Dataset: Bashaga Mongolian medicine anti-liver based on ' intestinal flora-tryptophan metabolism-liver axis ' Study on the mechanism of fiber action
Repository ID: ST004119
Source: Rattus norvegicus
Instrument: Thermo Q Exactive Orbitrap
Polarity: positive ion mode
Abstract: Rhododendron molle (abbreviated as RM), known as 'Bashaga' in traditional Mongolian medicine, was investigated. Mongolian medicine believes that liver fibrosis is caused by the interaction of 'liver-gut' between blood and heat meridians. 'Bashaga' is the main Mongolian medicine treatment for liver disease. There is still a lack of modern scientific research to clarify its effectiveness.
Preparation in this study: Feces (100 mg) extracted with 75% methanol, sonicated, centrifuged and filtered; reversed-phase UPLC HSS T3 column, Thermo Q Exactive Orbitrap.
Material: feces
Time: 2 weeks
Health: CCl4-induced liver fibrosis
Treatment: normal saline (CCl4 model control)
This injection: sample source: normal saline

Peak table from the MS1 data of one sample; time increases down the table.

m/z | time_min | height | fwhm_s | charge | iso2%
356.1818 | 2.45 | 2.7e5 | 17 | - | -
347.1929 | 2.45 | 2.6e5 | 17 | - | -
167.1182 | 2.48 | 1.7e6 | 10 | - | -
240.1233 | 2.48 | 1.5e6 | 13 | - | -
137.1076 | 2.48 | 1.4e6 | 10 | - | -
240.1344 | 2.48 | 1.4e6 | 8 | - | -
189.1236 | 2.48 | 1.4e6 | 13 | - | -
212.1032 | 2.48 | 1.4e6 | 11 | - | -
225.1236 | 2.48 | 1.3e6 | 23 | - | -
190.1441 | 2.48 | 1.3e6 | 8 | - | -
253.0820 | 2.48 | 1.0e6 | 8 | - | -
182.1179 | 2.48 | 9.6e5 | 8 | - | -
194.0815 | 2.48 | 9.1e5 | 13 | - | -
242.1135 | 2.48 | 8.9e5 | 13 | - | -
214.1188 | 2.48 | 8.8e5 | 15 | - | -
198.0764 | 2.48 | 8.8e5 | 15 | - | -
285.1447 | 2.48 | 8.6e5 | 19 | - | -
121.0652 | 2.48 | 8.6e5 | 11 | - | -
269.1136 | 2.48 | 8.5e5 | 11 | - | -
241.1185 | 2.48 | 7.9e5 | 21 | - | -
230.1026 | 2.48 | 7.4e5 | 13 | - | -
313.1762 | 2.48 | 7.4e5 | 19 | - | -
153.0661 | 2.48 | 7.2e5 | 13 | - | -
142.0865 | 2.48 | 7.1e5 | 15 | - | -
310.1764 | 2.48 | 6.8e5 | 17 | - | -
262.1110 | 2.48 | 6.8e5 | 10 | - | -
342.1550 | 2.48 | 6.5e5 | 11 | - | -
345.2137 | 2.48 | 6.4e5 | 6 | - | -
207.1132 | 2.48 | 6.3e5 | 17 | - | -
271.1293 | 2.48 | 6.3e5 | 19 | - | -
208.0970 | 2.48 | 6.2e5 | 11 | - | -
238.1076 | 2.48 | 6.0e5 | 15 | - | -
127.0393 | 2.48 | 5.9e5 | 23 | - | -
210.0765 | 2.48 | 5.9e5 | 15 | - | -
201.1236 | 2.48 | 5.7e5 | 21 | - | -
285.1561 | 2.48 | 5.6e5 | 17 | - | -
282.1450 | 2.48 | 5.5e5 | 17 | - | -
283.1406 | 2.48 | 5.4e5 | 8 | - | -
284.1610 | 2.48 | 5.3e5 | 19 | - | -
312.1556 | 2.48 | 5.3e5 | 25 | - | -
275.1240 | 2.48 | 5.1e5 | 23 | - | -
232.1293 | 2.48 | 5.0e5 | 8 | - | -
239.1029 | 2.48 | 4.9e5 | 11 | - | -
300.1557 | 2.48 | 4.8e5 | 17 | - | -
182.0678 | 2.48 | 4.7e5 | 13 | - | -
270.1337 | 2.48 | 4.7e5 | 13 | - | -
216.1598 | 2.48 | 4.5e5 | 13 | - | -
290.1714 | 2.48 | 4.5e5 | 25 | - | -
330.1660 | 2.48 | 4.3e5 | 21 | - | -
254.1866 | 2.48 | 4.2e5 | 8 | - | -
340.1871 | 2.48 | 4.2e5 | 17 | - | -
348.1767 | 2.48 | 4.1e5 | 8 | - | -
312.1447 | 2.48 | 4.0e5 | 17 | - | -
284.1245 | 2.48 | 4.0e5 | 21 | - | -
285.1085 | 2.48 | 3.9e5 | 13 | - | -
222.1126 | 2.48 | 3.9e5 | 13 | - | -
111.0446 | 2.48 | 3.9e5 | 15 | - | -
294.1451 | 2.48 | 3.9e5 | 30 | - | -
299.1248 | 2.48 | 3.8e5 | 31 | - | -
328.1504 | 2.48 | 3.7e5 | 17 | - | -
344.1817 | 2.48 | 3.5e5 | 28 | - | -
332.1816 | 2.48 | 3.5e5 | 21 | - | -
280.1295 | 2.48 | 3.5e5 | 30 | - | -
138.0915 | 2.48 | 3.5e5 | 8 | - | -
399.1764 | 2.48 | 3.5e5 | 17 | - | -
232.1184 | 2.48 | 3.4e5 | 25 | - | -
294.1546 | 2.48 | 3.3e5 | 13 | - | -
236.1032 | 2.48 | 3.2e5 | 19 | - | -
322.1764 | 2.48 | 3.1e5 | 44 | - | -
331.1978 | 2.48 | 3.1e5 | 23 | - | -
327.1553 | 2.48 | 3.0e5 | 30 | - | -
259.2019 | 2.52 | 1.4e6 | 6 | - | -
148.0395 | 2.52 | 1.3e6 | 8 | - | -
228.1346 | 2.52 | 1.3e6 | 15 | - | -
354.2025 | 2.52 | 1.2e6 | 13 | - | -
355.1867 | 2.52 | 9.2e5 | 11 | - | -
169.0974 | 2.52 | 8.8e5 | 13 | - | -
160.0971 | 2.52 | 8.2e5 | 8 | - | -
154.0865 | 2.52 | 8.0e5 | 13 | - | -
256.1182 | 2.52 | 7.6e5 | 19 | - | -
253.1186 | 2.52 | 7.2e5 | 28 | - | -
216.1346 | 2.52 | 6.7e5 | 11 | - | -
260.1497 | 2.52 | 6.6e5 | 15 | - | -
183.1131 | 2.52 | 5.8e5 | 15 | - | -
184.1083 | 2.52 | 4.8e5 | 17 | - | -
159.1494 | 2.52 | 3.7e5 | 8 | - | -
339.1554 | 2.52 | 3.5e5 | 32 | - | -
193.0975 | 2.52 | 3.5e5 | 21 | - | -
266.1387 | 2.52 | 3.4e5 | 28 | - | -
216.0869 | 2.52 | 3.3e5 | 15 | - | -
173.1288 | 2.52 | 3.2e5 | 23 | - | -
168.1022 | 2.52 | 3.2e5 | 23 | - | -
369.1659 | 2.52 | 1.7e5 | 21 | - | -
254.1389 | 2.56 | 1.6e6 | 11 | - | -
324.1808 | 2.56 | 9.6e5 | 9 | - | -
204.1236 | 2.56 | 7.4e5 | 17 | - | -
294.1815 | 2.56 | 5.8e5 | 15 | - | -
268.1294 | 2.56 | 5.7e5 | 19 | - | -
513.3076 | 2.56 | 5.0e5 | 13 | - | -
162.1127 | 2.56 | 4.8e5 | 9 | - | -
318.2025 | 2.56 | 4.7e5 | 11 | - | -
158.1179 | 2.56 | 4.0e5 | 15 | - | -
251.1025 | 2.56 | 2.2e5 | 17 | - | -
281.1498 | 2.59 | 1.7e6 | 19 | 1 | -
251.1392 | 2.59 | 1.5e6 | 21 | - | -
234.1240 | 2.59 | 1.2e6 | 13 | - | -
280.1659 | 2.59 | 1.0e6 | 11 | - | -
253.1549 | 2.59 | 8.9e5 | 23 | - | -
181.1338 | 2.59 | 7.7e5 | 11 | - | -
354.1520 | 2.59 | 6.5e5 | 6 | - | -
346.1976 | 2.59 | 4.7e5 | 13 | - | -
263.1028 | 2.59 | 4.5e5 | 13 | - | -
235.1078 | 2.59 | 3.6e5 | 21 | - | -
302.1712 | 2.59 | 2.6e5 | 9 | - | -
343.1978 | 2.59 | 2.5e5 | 13 | - | -
279.1342 | 2.63 | 1.7e6 | 8 | - | -
252.1232 | 2.63 | 8.4e5 | 21 | - | -
295.1294 | 2.63 | 8.2e5 | 11 | - | -
360.2132 | 2.63 | 8.1e5 | 13 | - | -
200.0920 | 2.63 | 6.9e5 | 15 | - | -
213.1600 | 2.63 | 4.7e5 | 15 | - | -
248.1138 | 2.63 | 4.0e5 | 8 | - | -
214.1078 | 2.63 | 3.4e5 | 38 | - | -
323.1603 | 2.63 | 3.2e5 | 45 | - | -
101.0604 | 2.63 | 2.8e5 | 9 | - | -
294.1338 | 2.63 | 2.6e5 | 19 | - | -
260.1608 | 2.66 | 1.9e6 | 11 | - | -
227.9957 | 2.66 | 8.2e5 | 9 | - | -
242.1501 | 2.66 | 8.0e5 | 11 | - | -
332.2180 | 2.66 | 6.2e5 | 15 | - | -
125.9645 | 2.66 | 5.6e5 | 108 | - | -
325.1397 | 2.66 | 4.9e5 | 25 | - | -
114.9646 | 2.66 | 4.9e5 | 72 | - | -
199.1444 | 2.66 | 4.7e5 | 30 | - | -
355.1505 | 2.66 | 4.2e5 | 17 | - | -
350.1715 | 2.66 | 4.1e5 | 17 | - | -
221.0922 | 2.66 | 3.7e5 | 17 | - | -
382.1973 | 2.66 | 3.4e5 | 34 | - | -
138.4802 | 2.66 | 3.0e5 | 47 | - | -
282.1815 | 2.66 | 2.7e5 | 26 | - | -
258.1341 | 2.66 | 2.6e5 | 17 | - | -
358.1975 | 2.66 | 2.5e5 | 21 | - | -
307.1294 | 2.66 | 2.3e5 | 21 | - | -
139.9823 | 2.66 | 1.8e5 | 11 | - | -
237.1236 | 2.70 | 1.8e6 | 15 | - | -
311.1604 | 2.70 | 1.4e6 | 19 | - | -
148.1123 | 2.70 | 1.1e6 | 11 | - | -
202.1077 | 2.70 | 9.4e5 | 13 | - | -
322.9963 | 2.70 | 8.7e5 | 9 | - | -
218.0927 | 2.70 | 7.4e5 | 11 | - | -
302.2077 | 2.70 | 6.8e5 | 28 | - | -
233.1287 | 2.70 | 6.4e5 | 13 | - | -
184.0972 | 2.70 | 6.1e5 | 25 | - | -
219.1131 | 2.70 | 5.5e5 | 15 | - | -
362.2076 | 2.70 | 4.9e5 | 11 | - | -
348.1559 | 2.70 | 4.5e5 | 11 | - | -
366.1663 | 2.70 | 4.5e5 | 13 | - | -
236.1283 | 2.70 | 4.5e5 | 21 | - | -
301.1761 | 2.70 | 4.2e5 | 24 | - | -
293.1499 | 2.70 | 3.7e5 | 24 | - | -
338.1712 | 2.70 | 3.6e5 | 26 | - | -
304.1660 | 2.70 | 3.6e5 | 9 | - | -
324.1556 | 2.70 | 3.4e5 | 23 | - | -
254.1500 | 2.70 | 3.1e5 | 30 | - | -
248.1396 | 2.70 | 2.1e5 | 9 | - | -
192.1022 | 2.70 | 2.0e5 | 19 | - | -
111.9688 | 2.73 | 1.2e6 | 74 | - | -
208.1335 | 2.73 | 1.1e6 | 17 | - | -
110.5222 | 2.73 | 9.7e5 | 17 | - | -
304.1868 | 2.73 | 8.4e5 | 13 | - | -
314.2076 | 2.73 | 7.2e5 | 13 | - | -
218.1390 | 2.73 | 6.3e5 | 30 | - | -
257.1862 | 2.73 | 6.3e5 | 9 | - | -
140.0709 | 2.73 | 5.8e5 | 26 | - | -
339.1916 | 2.73 | 5.8e5 | 19 | - | -
198.1129 | 2.73 | 5.3e5 | 21 | - | -
178.9910 | 2.73 | 5.3e5 | 123 | - | -
216.1234 | 2.73 | 5.1e5 | 26 | - | -
254.1026 | 2.73 | 5.1e5 | 13 | - | -
250.2016 | 2.73 | 4.2e5 | 6 | - | -
183.0767 | 2.73 | 3.9e5 | 13 | - | -
250.1440 | 2.73 | 3.5e5 | 17 | - | -
292.1294 | 2.73 | 3.4e5 | 9 | - | -
325.1509 | 2.73 | 3.4e5 | 9 | - | -
318.1455 | 2.73 | 3.1e5 | 13 | - | -
291.1341 | 2.73 | 3.1e5 | 21 | - | -
280.1549 | 2.73 | 2.7e5 | 26 | - | -
380.1818 | 2.73 | 2.6e5 | 19 | - | -
370.1132 | 2.73 | 2.5e5 | 19 | - | -
204.1598 | 2.73 | 2.5e5 | 17 | - | -
296.1970 | 2.73 | 2.4e5 | 15 | - | -
295.2021 | 2.73 | 2.3e5 | 13 | - | -
237.1600 | 2.77 | 1.9e6 | 17 | 1 | -
281.1862 | 2.77 | 1.4e6 | 6 | - | -
206.0451 | 2.77 | 1.3e6 | 11 | - | -
172.5203 | 2.77 | 1.3e6 | 6 | - | -
303.0066 | 2.77 | 1.2e6 | 6 | - | -
116.0711 | 2.77 | 1.1e6 | 38 | - | -
163.0586 | 2.77 | 1.0e6 | 11 | - | -
319.1512 | 2.77 | 6.4e5 | 15 | - | -
284.1494 | 2.77 | 5.6e5 | 11 | - | -
374.2287 | 2.77 | 4.7e5 | 9 | - | -
357.2133 | 2.77 | 4.5e5 | 9 | - | -
191.1182 | 2.77 | 4.1e5 | 23 | - | -
274.1765 | 2.77 | 3.8e5 | 17 | - | -
191.0706 | 2.77 | 3.2e5 | 9 | - | -
367.1507 | 2.77 | 2.8e5 | 13 | - | -
381.2274 | 2.77 | 2.7e5 | 26 | - | -
327.1919 | 2.77 | 2.5e5 | 26 | - | -
156.1022 | 2.77 | 2.5e5 | 23 | - | -
330.2025 | 2.77 | 2.3e5 | 13 | - | -
384.2130 | 2.77 | 1.8e5 | 21 | - | -
146.1178 | 2.80 | 9.7e5 | 11 | - | -
324.2172 | 2.80 | 6.0e5 | 9 | - | -
150.0553 | 2.80 | 5.9e5 | 9 | - | -
183.1019 | 2.80 | 4.2e5 | 19 | - | -
313.1396 | 2.80 | 3.4e5 | 32 | - | -
264.1596 | 2.80 | 3.1e5 | 13 | - | -
252.1597 | 2.80 | 2.1e5 | 9 | - | -
396.2135 | 2.80 | 2.1e5 | 11 | - | -
319.1657 | 2.84 | 1.5e6 | 9 | - | -
335.1605 | 2.84 | 1.3e6 | 11 | - | -
297.1813 | 2.84 | 1.3e6 | 9 | - | -
245.1611 | 2.84 | 1.1e6 | 15 | - | -
328.2234 | 2.84 | 9.9e5 | 11 | - | -
316.2235 | 2.84 | 8.5e5 | 9 | - | -
383.1817 | 2.84 | 6.6e5 | 6 | - | -
337.1397 | 2.84 | 4.2e5 | 15 | - | -
285.1810 | 2.84 | 3.5e5 | 17 | - | -
366.2026 | 2.84 | 3.2e5 | 30 | - | -
338.2075 | 2.84 | 2.7e5 | 19 | - | -
161.0600 | 2.84 | 2.3e5 | 11 | - | -
368.2182 | 2.84 | 2.0e5 | 36 | - | -
320.1611 | 2.84 | 2.0e5 | 13 | - | -
176.9722 | 2.84 | 1.5e5 | 17 | - | -
210.1129 | 2.87 | 1.5e6 | 11 | - | -
309.1812 | 2.87 | 1.1e6 | 13 | - | -
249.1600 | 2.87 | 1.0e6 | 13 | - | -
134.0968 | 2.87 | 9.7e5 | 13 | - | -
172.9567 | 2.87 | 6.2e5 | 32 | - | -
199.9757 | 2.87 | 5.8e5 | 30 | - | -
311.1967 | 2.87 | 5.7e5 | 15 | - | -
318.2028 | 2.87 | 4.2e5 | 9 | - | -
249.1235 | 2.87 | 3.8e5 | 28 | - | -
303.1344 | 2.87 | 3.5e5 | 26 | - | -
337.1760 | 2.87 | 2.9e5 | 38 | - | -
169.0498 | 2.87 | 2.2e5 | 17 | - | -
246.1240 | 2.87 | 2.1e5 | 15 | - | -
291.1705 | 2.87 | 1.7e5 | 9 | - | -
265.1550 | 2.91 | 1.7e6 | 15 | 1 | -
180.1023 | 2.91 | 1.6e6 | 11 | - | -
288.1922 | 2.91 | 6.0e5 | 13 | - | -
321.1447 | 2.91 | 4.6e5 | 28 | - | -
334.1762 | 2.91 | 3.8e5 | 19 | - | -
181.9780 | 2.91 | 1.5e5 | 13 | - | -
247.1080 | 2.95 | 9.0e5 | 9 | - | -
285.1237 | 2.95 | 7.4e5 | 11 | - | -
333.1811 | 2.95 | 4.9e5 | 13 | - | -
277.1185 | 2.95 | 4.8e5 | 23 | - | -
326.1713 | 2.95 | 4.1e5 | 13 | - | -
227.1757 | 2.95 | 2.9e5 | 17 | - | -
394.1974 | 2.95 | 2.8e5 | 19 | - | -
335.1971 | 2.95 | 2.3e5 | 13 | - | -
394.2338 | 2.95 | 1.7e5 | 15 | - | -
493.2814 | 2.98 | 1.4e6 | 8 | - | -
217.0974 | 2.98 | 1.1e6 | 6 | - | -
365.1742 | 2.98 | 9.9e5 | 8 | - | -
315.1666 | 2.98 | 9.2e5 | 8 | - | -
349.1761 | 2.98 | 8.8e5 | 13 | - | -
229.0975 | 2.98 | 8.2e5 | 6 | - | -
247.1443 | 2.98 | 7.7e5 | 13 | - | -
181.5256 | 2.98 | 7.5e5 | 6 | - | -
377.1459 | 2.98 | 6.5e5 | 8 | - | -
164.0707 | 2.98 | 6.5e5 | 8 | - | -
347.1631 | 2.98 | 6.1e5 | 8 | - | -
286.1763 | 2.98 | 5.9e5 | 8 | - | -
342.2389 | 2.98 | 4.8e5 | 15 | - | -
304.1656 | 2.98 | 4.5e5 | 8 | - | -
498.2810 | 2.98 | 4.4e5 | 13 | - | -
305.1502 | 2.98 | 4.4e5 | 28 | - | -
211.1696 | 2.98 | 3.4e5 | 8 | - | -
417.2022 | 2.98 | 3.3e5 | 8 | - | -
261.1236 | 2.98 | 3.1e5 | 21 | - | -
274.2016 | 2.98 | 3.0e5 | 26 | - | -
236.1647 | 2.98 | 3.0e5 | 15 | - | -
329.1498 | 2.98 | 3.0e5 | 13 | - | -
333.1450 | 2.98 | 2.7e5 | 28 | - | -
352.1866 | 2.98 | 2.5e5 | 30 | - | -
290.1502 | 2.98 | 2.1e5 | 23 | - | -
307.9854 | 3.02 | 1.9e6 | 11 | - | -
138.0552 | 3.02 | 1.6e6 | 8 | - | -
344.0334 | 3.02 | 1.1e6 | 11 | - | -
330.2389 | 3.02 | 1.0e6 | 11 | - | -
144.0446 | 3.02 | 9.8e5 | 8 | - | -
148.0394 | 3.02 | 9.3e5 | 11 | - | -
161.0474 | 3.02 | 9.2e5 | 11 | - | -
359.2290 | 3.02 | 8.6e5 | 13 | - | -
349.0120 | 3.02 | 8.6e5 | 8 | - | -
343.0252 | 3.02 | 7.7e5 | 8 | - | -
262.1188 | 3.02 | 6.6e5 | 13 | - | -
234.1337 | 3.02 | 6.4e5 | 8 | - | -
313.1628 | 3.02 | 5.8e5 | 13 | - | -
355.2226 | 3.02 | 5.6e5 | 11 | - | -
107.0735 | 3.02 | 5.6e5 | 8 | - | -
301.0856 | 3.02 | 3.7e5 | 15 | - | -
136.0395 | 3.02 | 3.5e5 | 11 | - | -
604.3227 | 3.02 | 2.4e5 | 8 | - | -
461.2285 | 3.05 | 1.9e6 | 8 | - | -
429.2961 | 3.05 | 1.2e6 | 15 | 1 | -
354.1450 | 3.05 | 1.0e6 | 8 | - | -
438.2389 | 3.05 | 9.2e5 | 8 | - | -
316.2232 | 3.05 | 6.7e5 | 11 | - | -
248.1647 | 3.05 | 6.3e5 | 19 | - | -
346.2336 | 3.05 | 6.3e5 | 8 | - | -
322.2014 | 3.05 | 5.8e5 | 8 | - | -
323.1965 | 3.05 | 5.7e5 | 8 | - | -
211.1442 | 3.05 | 5.6e5 | 13 | - | -
194.1178 | 3.05 | 5.4e5 | 11 | - | -
202.0863 | 3.05 | 5.3e5 | 13 | - | -
373.2449 | 3.05 | 5.2e5 | 13 | - | -
289.1186 | 3.05 | 5.0e5 | 8 | - | -
288.1709 | 3.05 | 4.6e5 | 13 | - | -
342.2026 | 3.05 | 4.5e5 | 11 | - | -
251.1753 | 3.05 | 4.5e5 | 15 | - | -
335.1715 | 3.05 | 4.3e5 | 8 | - | -
268.1661 | 3.05 | 3.8e5 | 15 | - | -
108.0234 | 3.05 | 1.7e5 | 32 | - | -
165.9832 | 3.09 | 1.6e6 | 64 | - | -
171.9932 | 3.09 | 1.4e6 | 66 | - | -
225.1487 | 3.09 | 1.4e6 | 8 | - | -
207.1382 | 3.09 | 1.2e6 | 8 | - | -
131.1564 | 3.09 | 1.2e6 | 6 | - | -
375.1917 | 3.09 | 1.0e6 | 13 | - | -
459.2128 | 3.09 | 9.8e5 | 8 | - | -
457.1971 | 3.09 | 6.6e5 | 13 | - | -
363.2169 | 3.09 | 5.9e5 | 28 | - | -
367.2485 | 3.09 | 4.9e5 | 10 | - | -
111.5223 | 3.09 | 4.9e5 | 32 | - | -
380.2179 | 3.09 | 4.6e5 | 15 | - | -
289.1550 | 3.09 | 4.5e5 | 13 | - | -
178.0501 | 3.09 | 4.2e5 | 25 | - | -
364.2225 | 3.09 | 4.1e5 | 8 | - | -
482.2865 | 3.09 | 4.1e5 | 25 | - | -
167.9988 | 3.09 | 3.8e5 | 49 | - | -
376.2232 | 3.09 | 3.1e5 | 10 | - | -
312.1808 | 3.09 | 3.0e5 | 21 | - | -
345.1446 | 3.09 | 2.7e5 | 11 | - | -
338.1964 | 3.09 | 2.3e5 | 8 | - | -
308.2431 | 3.09 | 2.1e5 | 11 | - | -
152.9952 | 3.12 | 1.5e6 | 62 | - | -
344.2545 | 3.12 | 1.5e6 | 8 | - | -
222.0763 | 3.12 | 1.1e6 | 10 | - | -
243.1229 | 3.12 | 1.0e6 | 10 | - | -
232.1910 | 3.12 | 6.8e5 | 8 | - | -
333.1334 | 3.12 | 6.2e5 | 8 | - | -
155.9908 | 3.12 | 5.4e5 | 62 | - | -
195.9937 | 3.12 | 5.4e5 | 53 | - | -
175.1120 | 3.12 | 5.3e5 | 23 | - | -
166.9909 | 3.12 | 4.5e5 | 53 | - | -
111.9849 | 3.12 | 4.3e5 | 72 | - | -
112.9673 | 3.12 | 3.9e5 | 76 | - | -
316.2123 | 3.12 | 1.9e5 | 15 | - | -
282.1338 | 3.16 | 1.4e6 | 8 | - | -
392.2181 | 3.16 | 1.1e6 | 13 | - | -
197.0811 | 3.16 | 9.2e5 | 6 | - | -
283.1155 | 3.16 | 7.7e5 | 10 | - | -
336.1919 | 3.16 | 5.3e5 | 25 | - | -
269.1373 | 3.16 | 5.1e5 | 15 | - | -
363.1554 | 3.16 | 5.0e5 | 13 | - | -
318.1816 | 3.16 | 4.8e5 | 11 | - | -
173.1327 | 3.16 | 4.0e5 | 47 | - | -
176.0710 | 3.16 | 3.7e5 | 13 | - | -
271.1542 | 3.16 | 3.4e5 | 32 | - | -
433.3278 | 3.16 | 3.3e5 | 30 | - | -
241.1068 | 3.16 | 2.7e5 | 30 | - | -
191.1432 | 3.16 | 2.5e5 | 34 | - | -
429.2466 | 3.16 | 2.4e5 | 17 | - | -
155.9875 | 3.16 | 2.1e5 | 17 | - | -
169.1226 | 3.16 | 2.1e5 | 15 | - | -
309.1318 | 3.16 | 1.7e5 | 17 | - | -
267.1206 | 3.19 | 1.8e6 | 8 | - | -
177.1277 | 3.19 | 1.8e6 | 8 | - | -
411.2856 | 3.19 | 1.5e6 | 28 | 1 | -
588.4093 | 3.19 | 1.4e6 | 8 | - | -
181.1225 | 3.19 | 1.4e6 | 11 | - | -
144.1749 | 3.19 | 1.0e6 | 8 | - | -
149.1328 | 3.19 | 9.3e5 | 13 | - | -
283.7176 | 3.19 | 9.1e5 | 8 | - | -
145.1014 | 3.19 | 8.8e5 | 23 | - | -
131.0858 | 3.19 | 8.8e5 | 23 | - | -
149.0964 | 3.19 | 6.9e5 | 21 | - | -
283.2016 | 3.19 | 5.3e5 | 15 | - | -
405.2254 | 3.19 | 4.5e5 | 13 | - | -
167.1069 | 3.19 | 4.4e5 | 42 | - | -
409.2698 | 3.19 | 3.8e5 | 23 | - | -
107.0861 | 3.19 | 3.7e5 | 15 | - | -
125.0600 | 3.19 | 2.8e5 | 23 | - | -
129.0703 | 3.19 | 1.9e5 | 11 | - | -
484.3020 | 3.23 | 1.3e6 | 13 | - | -
199.0604 | 3.23 | 1.1e6 | 13 | - | -
